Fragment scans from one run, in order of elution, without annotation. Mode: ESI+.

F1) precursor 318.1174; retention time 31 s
300.138; 40
298.141; 26
249.984; 32
245.115; 39
189.120; 61
187.102; 28
185.092; 27
183.082; 186
182.079; 582
171.108; 49
165.051; 175
149.135; 25
147.111; 46
147.074; 69
147.041; 81
143.116; 37
138.048; 70
137.075; 59
137.044; 999
136.073; 361
130.086; 45
123.041; 94

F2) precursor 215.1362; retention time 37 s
215.136; 999
209.977; 70
193.766; 55
192.977; 129
192.037; 44
191.104; 46
191.047; 53
183.115; 45
179.063; 45
174.021; 41
173.985; 140
173.955; 46
169.127; 51
167.974; 45
155.976; 152
152.147; 42
151.042; 45
150.077; 45
132.957; 189
129.100; 62
128.985; 52
96.041; 45

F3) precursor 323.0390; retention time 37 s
323.042; 999
307.130; 207
281.030; 203
278.000; 207
277.000; 481
240.089; 224
234.985; 489
216.977; 676
213.032; 203
198.965; 328
192.979; 178
186.968; 556
177.006; 232
174.963; 373
161.028; 207
154.950; 178
150.971; 236
144.957; 261
132.957; 493
132.101; 294
127.057; 203
112.148; 211

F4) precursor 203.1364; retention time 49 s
203.138; 871
200.023; 36
186.074; 37
185.126; 32
181.000; 41
175.119; 34
173.980; 53
173.125; 80
158.115; 34
155.974; 57
144.979; 28
138.054; 25
129.099; 63
120.080; 26
118.083; 28
114.056; 26
112.080; 28
87.101; 31
86.096; 999
86.075; 36
84.084; 41
84.044; 24

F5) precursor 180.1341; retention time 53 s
180.135; 999
176.017; 66
171.014; 66
169.040; 63
168.054; 106
163.020; 73
162.056; 85
161.078; 66
161.030; 75
158.015; 61
157.112; 73
148.115; 167
147.113; 289
147.087; 71
139.030; 71
136.073; 127
133.047; 113
130.083; 200
129.103; 270
111.968; 68
86.096; 369
84.082; 245

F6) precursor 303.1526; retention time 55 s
301.145; 313
301.096; 171
285.128; 296
284.019; 153
265.077; 167
257.126; 160
239.052; 157
214.118; 167
200.146; 164
199.142; 313
187.069; 157
173.088; 285
171.111; 188
159.072; 233
143.116; 724
138.065; 150
133.060; 439
128.064; 191
124.037; 188
116.073; 265
110.069; 999
86.094; 254

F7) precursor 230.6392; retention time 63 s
229.097; 333
228.967; 474
195.129; 410
194.092; 359
192.103; 551
181.100; 346
176.067; 346
174.090; 397
167.118; 410
162.077; 333
157.131; 974
156.073; 474
154.938; 371
147.113; 999
137.060; 320
130.084; 653
116.067; 730
115.091; 538
113.963; 448
109.064; 384
87.054; 397
86.097; 615

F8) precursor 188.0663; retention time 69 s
188.067; 999
179.052; 114
176.926; 62
165.121; 101
164.007; 93
159.953; 60
154.011; 60
152.083; 65
150.052; 60
147.114; 52
146.016; 135
143.996; 88
141.099; 62
135.999; 91
128.085; 80
124.009; 62
121.026; 72
114.088; 78
100.990; 83
86.094; 186
84.959; 52
84.082; 72

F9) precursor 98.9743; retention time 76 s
98.974; 999

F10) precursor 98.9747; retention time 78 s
98.999; 82
98.976; 999
97.968; 82

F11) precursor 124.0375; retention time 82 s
124.038; 999
122.026; 46
80.051; 114

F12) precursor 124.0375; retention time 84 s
124.039; 999
110.011; 137
105.931; 95
84.958; 116
81.012; 104
78.031; 91

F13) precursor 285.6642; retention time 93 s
284.164; 54
284.124; 80
261.129; 48
245.159; 48
244.163; 426
207.132; 102
197.125; 61
187.106; 226
175.113; 59
169.095; 111
160.076; 55
159.075; 475
153.038; 999
147.111; 135
133.048; 92
132.085; 88
131.080; 585
129.101; 155
124.040; 47
87.053; 72
86.095; 48
84.083; 87

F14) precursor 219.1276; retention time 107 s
219.129; 294
215.137; 24
211.143; 33
207.117; 34
195.013; 30
193.124; 23
186.122; 42
185.127; 419
174.105; 32
166.061; 67
162.099; 28
158.134; 90
157.132; 999
157.078; 49
156.075; 979
130.047; 54
120.080; 35
111.071; 26
110.071; 339
87.098; 34
86.096; 497
84.081; 35

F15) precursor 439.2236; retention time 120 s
439.220; 217
437.239; 72
437.197; 86
436.745; 67
424.150; 51
396.153; 48
389.686; 73
355.172; 64
354.674; 203
354.171; 999
267.113; 47
227.101; 61
217.080; 79
215.137; 121
199.105; 111
187.107; 48
171.112; 193
143.117; 163
136.073; 49
110.070; 142
86.097; 101
84.081; 55

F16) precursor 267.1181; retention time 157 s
267.118; 999
248.127; 61
243.157; 42
194.086; 43
192.088; 47
179.105; 52
178.114; 40
164.077; 42
149.092; 47
147.078; 47
132.103; 42
132.082; 53
120.077; 62
118.026; 51
116.072; 57
96.045; 45
87.098; 39
87.044; 48
86.095; 87
85.077; 52
84.081; 39
84.047; 61

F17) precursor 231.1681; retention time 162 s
231.165; 777
221.073; 57
220.205; 44
215.150; 41
213.135; 44
212.131; 87
211.079; 91
208.096; 50
186.092; 39
185.127; 195
169.088; 37
168.080; 55
161.134; 135
160.131; 999
160.107; 52
158.137; 112
157.130; 460
156.068; 36
129.103; 34
116.984; 39
93.969; 57
86.098; 139

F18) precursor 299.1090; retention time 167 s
299.108; 999
297.159; 123
292.087; 100
285.136; 129
268.109; 120
263.127; 100
252.051; 103
248.080; 117
225.086; 117
216.122; 129
212.071; 105
187.110; 105
179.053; 103
178.104; 155
172.112; 135
166.067; 105
147.984; 120
129.100; 164
120.079; 310
86.096; 141
84.082; 164
84.045; 97

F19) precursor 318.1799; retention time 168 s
318.183; 999
311.119; 126
309.667; 229
301.156; 224
294.681; 384
294.178; 219
264.132; 136
263.136; 438
228.111; 126
217.134; 281
209.135; 134
205.093; 178
183.147; 139
171.109; 139
170.058; 155
143.112; 173
129.100; 216
120.077; 240
104.051; 278
87.096; 131
86.096; 438
84.079; 247

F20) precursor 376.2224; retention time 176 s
376.224; 999
357.216; 94
263.139; 748
245.184; 84
245.130; 435
223.151; 108
217.134; 653
215.135; 80
211.144; 91
199.179; 97
183.148; 95
173.122; 101
172.112; 111
169.132; 91
166.085; 80
165.101; 80
143.113; 81
129.100; 104
120.078; 170
110.067; 77
104.050; 152
86.094; 231

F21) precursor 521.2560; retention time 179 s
521.253; 999
519.315; 397
519.251; 476
518.768; 301
518.253; 336
425.177; 458
286.135; 284
263.138; 820
241.088; 288
239.112; 353
229.153; 393
200.129; 305
171.115; 297
159.091; 942
157.086; 323
156.075; 310
136.076; 894
129.100; 401
127.088; 288
120.078; 763
110.071; 292
86.097; 741

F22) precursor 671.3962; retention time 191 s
671.398; 999
669.344; 76
669.279; 52
668.347; 86
667.823; 67
653.388; 75
459.242; 120
359.199; 130
358.196; 573
328.148; 64
314.204; 94
243.132; 154
227.099; 193
213.157; 137
213.123; 54
199.106; 186
187.108; 69
185.164; 209
157.096; 54
155.080; 56
136.074; 87
86.096; 59

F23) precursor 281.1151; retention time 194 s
281.115; 999
274.130; 145
254.090; 238
252.059; 135
249.095; 163
245.108; 191
242.114; 149
239.043; 131
230.125; 159
194.070; 121
188.113; 145
187.071; 219
175.081; 252
161.057; 336
152.113; 121
145.058; 257
133.067; 271
132.097; 126
125.057; 149
120.082; 219
107.046; 154
84.079; 135

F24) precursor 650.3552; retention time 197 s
650.359; 999
648.850; 83
648.352; 163
648.309; 106
647.336; 209
641.839; 68
279.110; 74
262.058; 67
258.107; 68
251.100; 127
249.093; 67
235.126; 94
234.133; 95
231.112; 82
214.088; 81
187.104; 77
169.135; 68
159.088; 91
136.076; 90
120.080; 107
110.072; 145
86.096; 184

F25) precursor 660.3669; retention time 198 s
660.372; 999
657.402; 393
330.169; 252
316.188; 267
301.156; 351
272.162; 511
229.153; 439
215.137; 347
213.083; 301
197.125; 389
187.142; 309
185.089; 297
169.134; 439
159.092; 282
157.134; 278
136.073; 484
133.056; 275
131.116; 359
129.100; 595
120.080; 332
87.102; 252
86.095; 553

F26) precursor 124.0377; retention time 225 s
124.036; 999
113.916; 46
112.028; 54
99.946; 32
81.033; 27
78.034; 31

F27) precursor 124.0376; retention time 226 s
124.038; 999
113.966; 156
79.054; 46
78.032; 29

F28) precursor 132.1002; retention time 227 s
132.100; 999
113.963; 141
105.069; 84
86.097; 759

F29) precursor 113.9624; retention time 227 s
113.962; 999
100.944; 122
90.948; 135
90.015; 119

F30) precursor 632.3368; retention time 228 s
632.342; 999
630.803; 269
630.415; 383
630.245; 388
629.792; 356
629.659; 452
629.378; 570
629.331; 639
629.291; 351
574.299; 301
518.767; 265
253.095; 310
229.157; 424
229.137; 342
228.132; 557
226.121; 347
201.120; 329
173.129; 319
132.099; 301
129.101; 447
120.077; 534
86.095; 839

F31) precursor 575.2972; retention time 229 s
575.294; 667
573.290; 194
572.304; 358
571.875; 217
558.249; 164
537.679; 161
506.762; 223
469.701; 171
419.179; 197
401.191; 240
328.096; 171
315.144; 220
261.156; 315
258.120; 253
233.164; 299
228.144; 200
217.135; 168
185.099; 158
159.091; 352
132.080; 181
120.081; 421
86.097; 999

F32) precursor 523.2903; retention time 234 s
523.286; 272
521.289; 114
498.500; 125
497.208; 82
442.718; 83
329.060; 91
309.159; 82
281.115; 82
280.122; 83
268.169; 82
264.136; 165
263.137; 999
261.159; 111
215.138; 112
197.143; 111
175.086; 100
159.088; 91
147.113; 107
129.103; 83
120.079; 397
86.097; 123
84.082; 111

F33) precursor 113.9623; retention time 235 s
113.961; 999
108.960; 128
100.943; 242
98.974; 64
93.951; 50
91.002; 150
90.944; 114
82.017; 150

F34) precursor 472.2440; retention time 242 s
472.240; 395
470.742; 192
470.293; 149
469.297; 179
439.153; 125
432.946; 125
423.731; 125
387.057; 138
371.268; 175
347.165; 354
344.180; 145
340.259; 149
336.099; 159
313.135; 125
229.154; 209
223.139; 128
208.117; 132
199.183; 246
184.070; 135
180.101; 999
104.052; 206
91.054; 128

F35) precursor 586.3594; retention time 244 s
586.356; 119
584.278; 25
583.249; 24
467.238; 26
466.241; 37
376.225; 25
358.214; 32
344.168; 63
343.164; 999
269.123; 24
229.152; 90
211.123; 43
180.101; 30
164.070; 21
136.075; 26
120.082; 22
86.093; 24

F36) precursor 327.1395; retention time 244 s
327.138; 999
324.667; 194
313.074; 214
311.298; 121
308.259; 154
308.168; 129
292.139; 198
275.158; 133
270.127; 146
224.978; 125
216.134; 133
213.120; 125
190.049; 133
188.091; 146
181.153; 178
145.103; 121
125.098; 117
119.083; 251
107.079; 117
105.027; 121
97.097; 117
94.067; 129

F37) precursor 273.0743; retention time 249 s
273.073; 999
255.063; 135
255.023; 112
245.076; 186
233.154; 108
225.057; 101
217.160; 128
217.084; 112
203.049; 128
191.011; 116
181.040; 120
179.029; 159
173.984; 108
165.050; 128
157.103; 101
155.106; 97
153.019; 120
151.040; 225
150.028; 101
143.084; 105
120.063; 97
84.081; 97

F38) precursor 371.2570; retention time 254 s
369.195; 149
354.245; 399
353.250; 999
351.171; 220
335.237; 194
327.135; 127
301.127; 142
252.189; 138
250.122; 179
240.181; 153
239.174; 168
228.036; 127
217.152; 183
211.142; 209
209.128; 160
199.147; 183
197.123; 171
189.043; 149
171.110; 149
161.134; 153
151.110; 130
107.088; 213

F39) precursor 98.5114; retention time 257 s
96.008; 403
87.004; 999
77.998; 139

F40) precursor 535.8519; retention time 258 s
535.851; 999
533.353; 347
533.291; 98
533.229; 152
520.308; 108
471.309; 196
470.805; 229
470.301; 100
454.344; 214
435.322; 100
413.759; 160
311.210; 104
245.182; 194
226.116; 121
213.157; 289
191.112; 94
185.162; 314
155.080; 112
132.104; 156
129.100; 252
120.081; 289
86.095; 487

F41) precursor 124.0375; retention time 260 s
124.038; 999
113.955; 25
80.052; 53

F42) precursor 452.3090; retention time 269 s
452.313; 999
450.474; 60
450.269; 81
450.242; 89
442.713; 59
432.174; 52
407.164; 67
397.320; 73
395.207; 86
345.191; 52
337.069; 54
225.204; 67
200.118; 54
188.078; 65
185.134; 55
182.072; 63
166.078; 59
156.074; 214
147.120; 51
144.097; 54
137.051; 63
129.099; 87

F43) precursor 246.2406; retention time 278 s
246.244; 999
243.125; 51
239.057; 91
230.117; 126
229.141; 59
229.085; 103
220.188; 130
216.995; 87
216.166; 103
205.100; 99
205.009; 91
201.141; 134
188.173; 95
186.091; 130
182.070; 107
177.087; 138
174.057; 91
149.015; 91
137.091; 87
128.054; 103
106.082; 134
98.034; 158

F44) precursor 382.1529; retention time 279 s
382.157; 928
380.256; 89
368.144; 86
365.229; 68
362.256; 82
360.087; 80
312.164; 77
303.172; 77
251.112; 114
250.110; 999
250.074; 107
220.087; 100
219.168; 75
209.113; 66
194.052; 164
182.047; 767
176.922; 66
142.063; 80
136.994; 64
130.062; 75
122.022; 68
111.115; 64

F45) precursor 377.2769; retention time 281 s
377.280; 999
375.191; 103
372.116; 112
360.258; 199
359.268; 470
358.072; 149
342.243; 245
338.214; 116
323.263; 119
309.948; 132
287.201; 112
278.109; 126
253.168; 129
243.173; 129
231.099; 116
212.108; 106
205.093; 112
190.062; 109
188.061; 126
173.094; 139
145.068; 99
109.099; 162

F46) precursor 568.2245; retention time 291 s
547.213; 73
546.211; 219
545.208; 999
529.201; 63
528.203; 83
527.196; 636
509.178; 76
492.192; 33
491.181; 56
465.245; 71
448.245; 79
447.245; 195
430.230; 131
429.230; 299
412.229; 82
411.220; 522
394.211; 143
393.210; 256
376.821; 37
355.261; 51
199.144; 32
86.095; 40

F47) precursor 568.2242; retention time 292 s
547.200; 112
546.206; 331
545.209; 999
529.213; 79
528.207; 134
527.197; 810
509.186; 100
491.178; 127
487.294; 146
469.295; 104
465.261; 119
448.237; 140
447.236; 268
429.228; 417
412.219; 142
411.216; 385
394.219; 70
393.213; 241
355.259; 86
339.160; 69
180.101; 64
147.113; 57

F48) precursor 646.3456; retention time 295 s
646.353; 446
644.313; 198
631.047; 149
623.910; 182
613.783; 157
536.777; 173
532.310; 157
518.255; 165
449.870; 153
383.043; 223
379.292; 293
379.259; 190
345.095; 161
339.147; 157
329.223; 343
328.222; 169
305.078; 149
291.061; 149
215.136; 999
213.125; 165
154.015; 145
120.080; 173

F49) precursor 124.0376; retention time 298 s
124.038; 999
113.964; 38
113.034; 52
95.048; 39

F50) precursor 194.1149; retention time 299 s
194.116; 999
171.118; 89
169.063; 122
161.098; 69
159.020; 66
138.058; 122
107.070; 86
107.048; 66
89.056; 79

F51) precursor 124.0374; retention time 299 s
124.038; 999
114.031; 38
113.959; 30
107.062; 23
80.053; 21

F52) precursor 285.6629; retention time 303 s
283.157; 137
274.159; 683
273.154; 268
272.166; 334
263.148; 236
260.148; 513
257.243; 146
254.144; 188
252.140; 245
251.141; 441
251.088; 179
243.143; 230
242.131; 713
233.127; 802
224.121; 999
215.119; 683
206.114; 748
195.066; 146
161.129; 146
143.081; 149
143.052; 179
139.008; 173

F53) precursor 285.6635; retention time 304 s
283.158; 233
274.157; 916
272.154; 308
269.089; 154
263.157; 162
260.142; 404
251.237; 204
251.141; 682
242.136; 849
233.129; 662
229.192; 187
225.139; 137
224.123; 999
217.073; 191
216.089; 196
205.054; 246
200.112; 158
195.125; 187
175.156; 229
161.133; 279
152.063; 137
148.887; 166

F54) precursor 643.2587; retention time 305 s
643.256; 999
641.356; 107
641.323; 91
640.356; 48
626.312; 50
621.258; 50
601.289; 48
583.617; 59
579.269; 50
542.252; 79
516.256; 50
515.260; 53
505.303; 60
444.074; 63
419.225; 50
406.442; 61
396.126; 50
373.284; 80
187.083; 53
180.099; 88
158.102; 63
107.051; 56

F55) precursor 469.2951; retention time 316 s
467.259; 143
466.254; 207
465.255; 233
448.782; 187
448.241; 146
447.242; 755
446.780; 556
446.282; 999
439.262; 97
437.776; 244
437.276; 476
431.277; 184
429.233; 345
412.226; 107
411.218; 176
393.211; 89
355.261; 433
203.176; 95
183.113; 97
161.130; 157
159.116; 107
133.098; 144

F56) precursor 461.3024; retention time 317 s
461.301; 999
459.256; 148
459.205; 155
450.309; 127
441.312; 155
438.727; 137
407.150; 175
405.243; 155
393.231; 251
377.239; 124
337.180; 347
315.125; 124
286.217; 130
274.142; 127
257.139; 185
255.167; 127
215.172; 124
173.132; 127
161.138; 141
146.102; 141
136.115; 137
95.085; 189

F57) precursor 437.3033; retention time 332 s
437.305; 999
421.831; 139
399.285; 165
337.651; 135
275.159; 161
243.132; 161
235.135; 128
215.176; 271
213.129; 124
189.163; 234
175.145; 245
173.130; 249
169.100; 124
161.125; 121
159.111; 190
157.097; 157
147.113; 271
129.067; 135
123.081; 135
116.068; 121
95.084; 154
93.069; 128

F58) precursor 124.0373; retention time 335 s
124.038; 999
105.020; 40
99.944; 27
83.054; 36
78.030; 38

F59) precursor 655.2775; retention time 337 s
655.274; 999
652.337; 15
645.336; 13
598.256; 21
597.274; 36
596.262; 116
595.266; 29
551.258; 28
538.251; 30
537.250; 52
524.229; 26
523.233; 52
485.247; 15
478.246; 21
477.234; 13
464.218; 26
414.216; 14
373.274; 13
350.150; 20
287.130; 13
240.123; 18
209.129; 13

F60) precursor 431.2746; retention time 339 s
431.274; 999
429.263; 25
428.300; 24
411.235; 25
402.691; 33
376.289; 23
370.670; 26
370.290; 23
364.239; 29
360.261; 22
356.258; 35
355.244; 29
339.207; 27
314.359; 24
289.175; 39
271.089; 24
253.199; 25
244.166; 25
221.188; 22
135.078; 33
117.069; 26
84.082; 25

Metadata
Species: Mus musculus
Mass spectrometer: maXis
Material: feces
Genotype: wild type
Treatment: normal chow diet
Method: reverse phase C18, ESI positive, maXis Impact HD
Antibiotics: none
Time: 6 months
Strain: C57Bl/6
Extract: ethanol-water (9:1)
Project: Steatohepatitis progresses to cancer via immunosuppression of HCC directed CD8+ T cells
